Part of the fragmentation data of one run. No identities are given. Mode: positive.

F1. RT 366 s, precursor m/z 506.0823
MZ=319.015 intensity=100.0, MZ=506.082 intensity=72.5, MZ=337.026 intensity=32.0, MZ=265.989 intensity=23.7, MZ=283.999 intensity=20.5, MZ=291.038 intensity=10.0, MZ=435.046 intensity=8.8, MZ=303.038 intensity=5.7, MZ=460.094 intensity=5.2

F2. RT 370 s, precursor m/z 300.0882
MZ=300.087 intensity=100.0, MZ=282.076 intensity=11.7, MZ=253.881 intensity=5.0, MZ=197.891 intensity=4.0, MZ=272.092 intensity=3.3, MZ=235.870 intensity=2.5, MZ=276.896 intensity=2.1, MZ=215.901 intensity=1.5, MZ=238.086 intensity=1.4, MZ=198.091 intensity=1.4, MZ=225.886 intensity=1.1, MZ=196.076 intensity=1.0, MZ=226.087 intensity=1.0, MZ=207.877 intensity=0.9

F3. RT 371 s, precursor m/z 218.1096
MZ=218.109 intensity=100.0, MZ=203.086 intensity=21.0, MZ=176.972 intensity=5.9, MZ=113.964 intensity=4.1, MZ=153.938 intensity=3.7, MZ=128.951 intensity=3.0, MZ=135.926 intensity=2.7, MZ=194.942 intensity=2.5, MZ=202.077 intensity=1.6, MZ=176.956 intensity=1.1, MZ=149.012 intensity=1.1

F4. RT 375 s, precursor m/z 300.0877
MZ=300.087 intensity=100.0, MZ=253.881 intensity=14.9, MZ=282.077 intensity=12.9, MZ=197.891 intensity=8.8, MZ=276.897 intensity=6.8, MZ=235.871 intensity=5.7, MZ=215.902 intensity=3.9, MZ=207.876 intensity=2.7, MZ=272.092 intensity=2.1, MZ=180.888 intensity=2.0, MZ=223.870 intensity=1.9, MZ=258.888 intensity=1.4, MZ=225.887 intensity=1.3, MZ=198.092 intensity=1.3

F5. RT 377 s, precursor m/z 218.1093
MZ=218.109 intensity=100.0, MZ=203.086 intensity=20.6, MZ=127.050 intensity=18.5, MZ=176.972 intensity=16.7, MZ=128.951 intensity=8.2, MZ=153.937 intensity=6.8, MZ=135.926 intensity=4.5, MZ=194.942 intensity=2.7, MZ=194.983 intensity=2.7, MZ=176.955 intensity=2.4, MZ=113.964 intensity=2.3, MZ=208.761 intensity=1.8, MZ=88.969 intensity=1.8, MZ=177.006 intensity=1.8

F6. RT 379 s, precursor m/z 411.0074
MZ=228.007 intensity=100.0, MZ=383.011 intensity=63.4, MZ=367.016 intensity=54.0, MZ=411.007 intensity=21.1, MZ=319.050 intensity=19.5, MZ=365.000 intensity=17.2, MZ=140.017 intensity=17.1, MZ=333.028 intensity=15.7, MZ=335.044 intensity=12.8, MZ=319.015 intensity=12.2, MZ=106.066 intensity=12.0, MZ=351.165 intensity=11.7, MZ=246.019 intensity=11.7, MZ=321.066 intensity=9.3

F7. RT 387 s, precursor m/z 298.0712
MZ=298.071 intensity=100.0, MZ=233.900 intensity=25.8, MZ=256.908 intensity=18.9, MZ=195.895 intensity=15.5, MZ=219.875 intensity=14.4, MZ=139.997 intensity=11.3, MZ=280.059 intensity=10.3

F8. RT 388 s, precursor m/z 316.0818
MZ=316.082 intensity=100.0, MZ=284.092 intensity=35.9, MZ=302.103 intensity=22.5, MZ=298.072 intensity=9.1, MZ=236.879 intensity=5.6, MZ=246.863 intensity=3.5, MZ=208.884 intensity=3.4, MZ=213.204 intensity=3.2, MZ=288.052 intensity=3.1, MZ=218.869 intensity=2.9, MZ=312.388 intensity=2.3, MZ=274.859 intensity=2.2, MZ=220.884 intensity=2.1, MZ=270.077 intensity=1.7

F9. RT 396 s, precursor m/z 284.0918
MZ=284.092 intensity=100.0, MZ=232.900 intensity=14.5, MZ=242.885 intensity=11.5, MZ=228.103 intensity=9.0, MZ=214.890 intensity=6.8, MZ=237.879 intensity=6.4, MZ=209.884 intensity=5.3, MZ=219.869 intensity=4.7, MZ=242.974 intensity=4.6, MZ=113.964 intensity=3.7, MZ=260.896 intensity=3.5, MZ=191.874 intensity=3.1, MZ=78.105 intensity=3.0, MZ=200.107 intensity=2.8

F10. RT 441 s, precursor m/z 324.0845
MZ=324.085 intensity=100.0, MZ=241.884 intensity=17.3, MZ=231.900 intensity=11.6, MZ=259.895 intensity=8.2, MZ=236.878 intensity=5.8, MZ=208.883 intensity=5.1, MZ=213.890 intensity=5.0, MZ=218.868 intensity=3.0, MZ=285.009 intensity=2.6, MZ=113.964 intensity=2.3, MZ=78.101 intensity=2.2, MZ=312.358 intensity=2.2, MZ=268.977 intensity=2.1, MZ=78.106 intensity=2.0

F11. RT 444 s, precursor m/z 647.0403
MZ=222.022 intensity=100.0, MZ=323.016 intensity=56.9, MZ=325.031 intensity=23.8, MZ=277.005 intensity=14.5, MZ=203.027 intensity=11.7, MZ=307.021 intensity=8.2, MZ=647.041 intensity=6.8, MZ=261.016 intensity=5.7, MZ=601.033 intensity=5.1

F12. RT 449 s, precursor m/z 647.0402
MZ=222.022 intensity=100.0, MZ=323.016 intensity=58.5, MZ=325.031 intensity=26.2, MZ=277.010 intensity=13.4, MZ=203.028 intensity=12.1, MZ=647.040 intensity=7.3, MZ=307.021 intensity=7.2, MZ=277.032 intensity=5.7, MZ=279.025 intensity=5.2, MZ=601.033 intensity=5.2, MZ=261.016 intensity=5.2

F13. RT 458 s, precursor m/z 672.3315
MZ=268.097 intensity=100.0, MZ=314.139 intensity=43.8, MZ=286.108 intensity=40.3

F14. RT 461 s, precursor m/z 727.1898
MZ=370.074 intensity=100.0, MZ=414.064 intensity=98.6, MZ=268.097 intensity=14.9, MZ=342.043 intensity=12.9, MZ=326.048 intensity=7.6, MZ=286.107 intensity=4.3

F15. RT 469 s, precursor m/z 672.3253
MZ=268.097 intensity=100.0, MZ=314.139 intensity=46.6, MZ=286.108 intensity=41.4

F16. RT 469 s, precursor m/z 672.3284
MZ=268.097 intensity=100.0, MZ=314.139 intensity=44.3, MZ=286.108 intensity=38.6

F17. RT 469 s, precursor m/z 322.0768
MZ=299.062 intensity=100.0, MZ=281.051 intensity=14.2, MZ=283.031 intensity=14.2

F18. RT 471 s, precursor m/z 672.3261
MZ=268.097 intensity=100.0, MZ=314.139 intensity=45.0, MZ=286.108 intensity=38.5

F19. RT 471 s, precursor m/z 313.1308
MZ=313.131 intensity=100.0, MZ=241.110 intensity=28.4, MZ=285.100 intensity=15.4, MZ=240.102 intensity=8.8, MZ=268.097 intensity=7.9, MZ=213.115 intensity=4.4, MZ=298.108 intensity=3.8, MZ=285.135 intensity=2.7, MZ=257.105 intensity=2.5, MZ=286.108 intensity=2.0, MZ=212.107 intensity=1.8, MZ=284.093 intensity=1.6, MZ=269.104 intensity=1.2

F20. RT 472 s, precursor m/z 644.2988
MZ=268.097 intensity=100.0, MZ=286.108 intensity=40.9, MZ=314.139 intensity=33.6

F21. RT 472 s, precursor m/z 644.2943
MZ=268.097 intensity=100.0, MZ=286.108 intensity=44.1, MZ=314.139 intensity=37.7

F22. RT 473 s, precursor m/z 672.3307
MZ=268.097 intensity=100.0, MZ=314.139 intensity=47.3, MZ=286.108 intensity=38.5

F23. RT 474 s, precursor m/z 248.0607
MZ=225.043 intensity=100.0, MZ=118.968 intensity=23.2, MZ=227.022 intensity=22.1, MZ=216.049 intensity=20.9, MZ=143.975 intensity=11.8, MZ=133.991 intensity=11.2, MZ=125.091 intensity=10.1, MZ=124.087 intensity=9.7, MZ=141.982 intensity=9.0, MZ=116.972 intensity=8.2, MZ=115.981 intensity=7.6, MZ=131.996 intensity=4.5, MZ=241.110 intensity=4.1

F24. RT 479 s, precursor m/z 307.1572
MZ=229.002 intensity=100.0, MZ=219.989 intensity=44.2, MZ=214.986 intensity=42.1, MZ=307.157 intensity=37.5, MZ=257.033 intensity=30.3, MZ=261.015 intensity=27.5, MZ=213.007 intensity=21.2, MZ=255.054 intensity=19.7, MZ=247.012 intensity=17.6, MZ=203.027 intensity=17.4, MZ=239.059 intensity=14.2, MZ=232.996 intensity=12.5, MZ=198.991 intensity=8.8, MZ=230.981 intensity=8.4

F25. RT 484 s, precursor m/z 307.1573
MZ=229.002 intensity=100.0, MZ=307.157 intensity=42.1, MZ=214.986 intensity=39.8, MZ=257.033 intensity=37.7, MZ=219.989 intensity=33.1, MZ=213.007 intensity=23.9, MZ=261.015 intensity=21.3, MZ=255.053 intensity=19.9, MZ=247.012 intensity=15.3, MZ=239.059 intensity=14.6, MZ=230.982 intensity=14.0, MZ=203.028 intensity=12.9, MZ=241.038 intensity=12.0, MZ=232.997 intensity=11.7

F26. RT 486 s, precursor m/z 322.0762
MZ=299.062 intensity=100.0, MZ=281.051 intensity=12.7, MZ=283.030 intensity=12.0, MZ=312.390 intensity=4.4

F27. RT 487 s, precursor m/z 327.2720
MZ=95.016 intensity=100.0, MZ=327.274 intensity=38.0, MZ=77.006 intensity=31.6, MZ=97.102 intensity=5.2

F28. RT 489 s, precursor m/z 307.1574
MZ=229.002 intensity=100.0, MZ=214.986 intensity=47.3, MZ=307.158 intensity=40.9, MZ=257.033 intensity=28.2, MZ=219.989 intensity=25.2, MZ=213.006 intensity=21.5, MZ=255.054 intensity=21.4, MZ=247.012 intensity=14.8, MZ=261.016 intensity=14.1, MZ=239.059 intensity=13.5, MZ=230.981 intensity=13.0, MZ=232.997 intensity=11.8, MZ=225.043 intensity=11.5, MZ=241.038 intensity=10.2

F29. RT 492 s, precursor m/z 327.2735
MZ=95.016 intensity=100.0, MZ=327.278 intensity=35.7, MZ=77.006 intensity=30.4, MZ=118.033 intensity=5.3

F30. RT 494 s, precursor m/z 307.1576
MZ=229.002 intensity=100.0, MZ=307.157 intensity=44.6, MZ=214.986 intensity=39.9, MZ=257.033 intensity=28.8, MZ=213.007 intensity=23.7, MZ=255.054 intensity=19.2, MZ=219.989 intensity=18.6, MZ=247.012 intensity=17.4, MZ=239.059 intensity=16.0, MZ=230.981 intensity=13.5, MZ=232.997 intensity=12.8, MZ=241.038 intensity=12.2, MZ=225.043 intensity=11.8, MZ=198.991 intensity=11.1

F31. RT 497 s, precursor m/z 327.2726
MZ=95.016 intensity=100.0, MZ=327.276 intensity=37.3, MZ=77.006 intensity=35.4, MZ=118.032 intensity=5.7

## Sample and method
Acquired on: Q Exactive
Run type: pooled QC
Title: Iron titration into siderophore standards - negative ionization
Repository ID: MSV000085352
